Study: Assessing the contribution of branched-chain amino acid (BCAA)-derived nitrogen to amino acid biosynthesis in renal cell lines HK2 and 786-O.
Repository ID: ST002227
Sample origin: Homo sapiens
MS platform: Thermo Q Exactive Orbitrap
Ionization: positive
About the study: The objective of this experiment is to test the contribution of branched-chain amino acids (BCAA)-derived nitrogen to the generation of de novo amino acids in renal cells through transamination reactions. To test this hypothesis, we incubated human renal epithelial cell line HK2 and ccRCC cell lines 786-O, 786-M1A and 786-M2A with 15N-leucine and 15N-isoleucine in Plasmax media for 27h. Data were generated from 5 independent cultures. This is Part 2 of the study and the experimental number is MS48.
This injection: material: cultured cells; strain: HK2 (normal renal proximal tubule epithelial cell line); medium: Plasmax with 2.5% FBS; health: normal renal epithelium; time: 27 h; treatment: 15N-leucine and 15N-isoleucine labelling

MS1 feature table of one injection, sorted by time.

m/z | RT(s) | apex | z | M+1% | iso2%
246.151 | 89 | 4.1e5 | - | - | -
711.467 | 89 | 4.0e5 | 2 | 69 | -
540.372 | 89 | 3.9e5 | - | - | -
468.388 | 89 | 3.8e5 | - | - | -
570.419 | 89 | 3.8e5 | - | - | -
691.507 | 89 | 3.8e5 | - | - | -
124.999 | 89 | 3.7e5 | - | - | -
399.325 | 89 | 3.3e5 | - | - | -
319.174 | 89 | 3.3e5 | - | - | -
512.414 | 89 | 3.3e5 | - | - | -
293.174 | 89 | 3.2e5 | - | - | -
442.279 | 89 | 2.9e5 | - | - | -
237.090 | 89 | 2.9e5 | - | - | -
275.257 | 89 | 2.5e5 | - | - | -
183.137 | 89 | 2.4e5 | - | - | -
614.446 | 89 | 2.2e5 | - | - | -
376.189 | 91 | 1.3e6 | 1 | 22 | -
689.556 | 91 | 6.0e5 | - | - | -
394.351 | 91 | 5.9e5 | - | - | -
350.325 | 91 | 5.7e5 | - | - | -
556.302 | 91 | 4.8e5 | - | - | -
326.304 | 91 | 4.8e5 | - | - | -
231.158 | 91 | 4.3e5 | - | - | -
205.085 | 91 | 4.2e5 | - | - | -
424.362 | 91 | 3.8e5 | - | - | -
237.127 | 91 | 3.6e5 | - | - | -
366.284 | 91 | 2.6e5 | - | - | -
740.554 | 91 | 2.1e5 | - | - | -
430.278 | 92 | 1.1e6 | - | - | -
272.185 | 92 | 1.1e6 | - | - | -
255.158 | 92 | 1.1e6 | - | - | -
277.179 | 92 | 9.0e5 | - | - | -
440.280 | 92 | 8.0e5 | - | - | -
554.286 | 92 | 8.0e5 | - | - | -
508.302 | 92 | 7.3e5 | - | - | -
518.257 | 92 | 7.3e5 | - | - | -
294.205 | 92 | 6.7e5 | - | - | -
716.433 | 92 | 6.6e5 | 2 | 77 | -
417.335 | 92 | 6.3e5 | - | - | -
413.252 | 92 | 5.8e5 | - | - | -
335.163 | 92 | 5.5e5 | - | - | -
221.116 | 92 | 5.2e5 | - | - | -
380.190 | 92 | 4.9e5 | - | - | -
118.065 | 92 | 4.9e5 | - | - | -
313.157 | 92 | 4.9e5 | - | - | -
554.327 | 92 | 4.2e5 | - | - | -
339.179 | 92 | 4.1e5 | - | - | -
415.318 | 92 | 4.0e5 | - | - | -
431.351 | 92 | 3.6e5 | - | - | -
289.236 | 92 | 3.5e5 | - | - | -
528.270 | 92 | 3.3e5 | - | - | -
336.310 | 92 | 3.1e5 | - | - | -
338.252 | 92 | 3.0e5 | - | - | -
209.189 | 92 | 2.9e5 | - | - | -
729.588 | 92 | 2.9e5 | - | - | -
239.106 | 92 | 2.2e5 | - | - | -
159.065 | 93 | 1.3e6 | - | - | -
323.184 | 93 | 1.3e6 | - | - | -
259.168 | 93 | 1.3e6 | - | - | -
395.241 | 93 | 1.3e6 | 1 | 27 | -
694.419 | 93 | 1.1e6 | 2 | 65 | -
236.112 | 93 | 1.1e6 | - | - | -
672.405 | 93 | 1.1e6 | 2 | 73 | -
530.284 | 93 | 1.0e6 | 1 | 33 | 29
209.153 | 93 | 9.8e5 | - | - | -
446.273 | 93 | 9.6e5 | - | - | -
379.247 | 93 | 9.1e5 | - | - | -
431.093 | 93 | 7.4e5 | - | - | -
526.291 | 93 | 6.2e5 | - | - | -
105.033 | 93 | 6.2e5 | - | - | -
209.096 | 93 | 5.4e5 | - | - | -
569.331 | 93 | 5.2e5 | - | - | -
462.268 | 93 | 5.0e5 | - | - | -
613.357 | 93 | 4.7e5 | - | - | -
738.443 | 93 | 4.7e5 | 2 | 62 | -
591.344 | 93 | 4.6e5 | 2 | 71 | -
235.190 | 93 | 4.5e5 | - | - | -
648.420 | 93 | 4.5e5 | - | - | -
598.353 | 93 | 4.4e5 | - | - | -
635.370 | 93 | 4.2e5 | - | - | -
107.049 | 93 | 4.2e5 | - | - | -
177.054 | 93 | 3.9e5 | - | - | -
171.137 | 93 | 3.7e5 | - | - | -
361.179 | 93 | 3.5e5 | - | - | -
572.332 | 93 | 3.4e5 | - | - | -
528.307 | 93 | 3.2e5 | - | - | -
195.137 | 93 | 3.2e5 | - | - | -
241.179 | 93 | 3.1e5 | - | - | -
596.333 | 93 | 3.0e5 | - | - | -
223.096 | 93 | 2.9e5 | - | - | -
622.405 | 93 | 2.7e5 | - | - | -
127.111 | 93 | 2.6e5 | - | - | -
315.137 | 93 | 2.6e5 | - | - | -
98.984 | 94 | 1.2e6 | - | - | -
343.168 | 94 | 1.2e6 | 1 | 29 | -
158.153 | 94 | 1.2e6 | - | - | -
736.430 | 94 | 1.0e6 | 1 | 34 | -
696.436 | 94 | 9.6e5 | - | - | -
343.132 | 94 | 8.7e5 | 1 | 28 | -
235.153 | 94 | 8.4e5 | - | - | -
101.059 | 94 | 7.9e5 | - | - | -
508.375 | 94 | 7.5e5 | - | - | -
502.291 | 94 | 7.3e5 | - | - | -
193.101 | 94 | 7.0e5 | - | - | -
503.292 | 94 | 7.0e5 | 2 | 51 | -
399.245 | 94 | 6.7e5 | 2 | 47 | -
435.234 | 94 | 6.5e5 | - | - | -
267.195 | 94 | 6.3e5 | - | - | -
451.229 | 94 | 6.0e5 | - | - | -
421.258 | 94 | 6.0e5 | - | - | -
525.305 | 94 | 5.9e5 | - | - | -
547.318 | 94 | 5.7e5 | 2 | 43 | -
377.232 | 94 | 5.4e5 | - | - | -
105.070 | 94 | 5.0e5 | - | - | -
740.461 | 94 | 5.0e5 | - | - | -
500.320 | 94 | 4.8e5 | - | - | -
327.137 | 94 | 4.5e5 | - | - | -
500.269 | 94 | 4.4e5 | - | - | -
725.556 | 94 | 4.1e5 | - | - | -
443.271 | 94 | 4.1e5 | - | - | -
444.259 | 94 | 4.0e5 | - | - | -
428.299 | 94 | 3.9e5 | - | - | -
544.295 | 94 | 3.8e5 | - | - | -
662.358 | 94 | 3.8e5 | - | - | -
401.260 | 94 | 3.6e5 | - | - | -
221.095 | 94 | 3.6e5 | - | - | -
423.274 | 94 | 3.5e5 | - | - | -
252.180 | 94 | 3.3e5 | - | - | -
657.383 | 94 | 3.1e5 | - | - | -
223.205 | 94 | 2.4e5 | - | - | -
464.312 | 94 | 2.2e5 | - | - | -
141.091 | 94 | 2.1e5 | - | - | -
480.307 | 96 | 1.0e6 | - | - | -
372.222 | 96 | 9.5e5 | - | - | -
452.276 | 96 | 8.7e5 | 2 | 37 | -
416.248 | 96 | 6.5e5 | - | - | -
155.046 | 96 | 6.2e5 | - | - | -
327.173 | 96 | 5.7e5 | - | - | -
456.242 | 96 | 5.3e5 | - | - | -
221.138 | 96 | 5.2e5 | - | - | -
436.354 | 96 | 5.1e5 | - | - | -
225.148 | 96 | 5.1e5 | - | - | -
481.279 | 96 | 4.9e5 | 2 | 46 | -
204.105 | 96 | 4.6e5 | - | - | -
460.273 | 96 | 4.2e5 | - | - | -
412.216 | 96 | 4.2e5 | - | - | -
506.359 | 96 | 3.9e5 | - | - | -
269.137 | 96 | 3.8e5 | - | - | -
238.164 | 96 | 3.5e5 | - | - | -
550.384 | 96 | 3.3e5 | - | - | -
546.353 | 96 | 3.2e5 | - | - | -
227.163 | 96 | 2.8e5 | - | - | -
211.169 | 96 | 2.8e5 | - | - | -
211.132 | 96 | 2.8e5 | - | - | -
386.201 | 96 | 2.7e5 | - | - | -
467.224 | 96 | 2.5e5 | - | - | -
480.343 | 97 | 1.2e6 | 1 | 27 | -
244.190 | 97 | 1.1e6 | - | - | -
251.184 | 97 | 8.7e5 | - | - | -
474.290 | 97 | 8.5e5 | 2 | 44 | -
426.356 | 97 | 8.2e5 | - | - | -
226.180 | 97 | 7.9e5 | - | - | -
544.337 | 97 | 6.5e5 | - | - | -
228.195 | 97 | 6.0e5 | - | - | -
574.305 | 97 | 6.0e5 | - | - | -
224.185 | 97 | 5.8e5 | - | - | -
399.357 | 97 | 5.8e5 | - | - | -
459.265 | 97 | 5.5e5 | - | - | -
568.338 | 97 | 4.8e5 | - | - | -
298.149 | 97 | 4.7e5 | - | - | -
618.331 | 97 | 4.6e5 | - | - | -
524.371 | 97 | 4.3e5 | - | - | -
251.142 | 97 | 3.4e5 | - | - | -
438.296 | 97 | 3.4e5 | - | - | -
153.091 | 97 | 3.2e5 | - | - | -
109.101 | 97 | 3.1e5 | - | - | -
258.278 | 97 | 2.6e5 | - | - | -
181.122 | 97 | 2.5e5 | - | - | -
123.080 | 97 | 2.1e5 | - | - | -
171.101 | 97 | 2.1e5 | - | - | -
299.109 | 98 | 1.3e6 | - | - | -
466.328 | 98 | 1.2e6 | 1 | 28 | -
172.133 | 98 | 6.6e5 | - | - | -
325.158 | 98 | 6.4e5 | - | - | -
430.264 | 98 | 5.1e5 | - | - | -
363.177 | 98 | 4.7e5 | - | - | -
342.175 | 98 | 4.2e5 | - | - | -
191.127 | 98 | 4.1e5 | - | - | -
172.169 | 98 | 3.9e5 | - | - | -
288.289 | 98 | 3.8e5 | - | - | -
400.341 | 98 | 3.6e5 | - | - | -
437.253 | 98 | 3.4e5 | - | - | -
149.059 | 98 | 3.2e5 | - | - | -
493.376 | 98 | 2.5e5 | - | - | -
169.122 | 98 | 2.2e5 | - | - | -
372.310 | 100 | 7.6e5 | - | - | -
494.323 | 100 | 7.0e5 | - | - | -
408.322 | 100 | 5.7e5 | - | - | -
491.359 | 100 | 4.6e5 | - | - | -
454.291 | 100 | 4.3e5 | - | - | -
